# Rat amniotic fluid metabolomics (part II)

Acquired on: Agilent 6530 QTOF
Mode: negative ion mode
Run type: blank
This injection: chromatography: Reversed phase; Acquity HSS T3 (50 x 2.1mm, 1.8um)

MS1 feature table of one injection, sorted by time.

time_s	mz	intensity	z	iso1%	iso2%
1137	609.323	1.5e3	-	-	-
1138	393.263	2.1e3	1	23	-
1138	564.225	1.8e3	-	-	-
1138	499.289	1.5e3	1	47	-
1138	532.293	9.1e3	-	-	-
1138	600.281	1.8e3	1	44	-
1138	929.607	1.5e3	1	59	-
1139	522.260	3.0e3	1	38	40
1139	594.260	2.2e3	1	45	20
1139	219.847	1.9e3	-	-	-
1139	265.853	1.4e3	-	-	-
1140	255.824	1.6e3	-	-	-
1141	333.202	1.6e3	-	-	-
1141	556.325	6.8e3	1	34	9
1141	421.156	1.5e3	-	-	-
1142	134.889	2.5e3	-	-	-
1143	238.078	3.7e3	-	-	-
1143	215.165	2.1e3	-	-	-
1143	239.083	1.4e3	-	-	-
1145	579.278	3.0e3	1	39	-
1145	387.286	2.1e3	1	26	-
1147	205.840	2.0e3	-	-	-
1148	567.317	8.0e3	1	34	12
1148	239.082	1.6e3	-	-	-
1148	610.358	1.8e3	-	-	-
1149	624.339	1.0e4	1	40	10
1149	646.321	1.6e3	-	-	-
1150	134.886	2.3e3	-	-	-
1150	269.176	2.2e3	-	-	-
1151	351.216	1.5e3	-	-	-
1153	257.176	8.5e3	1	19	5
1153	333.207	3.4e3	1	26	-
1153	464.302	6.4e3	1	34	-
1153	134.888	2.5e3	-	-	-
1154	367.214	1.5e3	-	-	-
1155	335.222	5.1e3	-	-	-
1155	397.205	1.9e3	1	36	-
1155	610.359	4.1e3	1	45	11
1156	102.956	3.4e3	-	-	-
1156	281.173	1.6e3	-	-	-
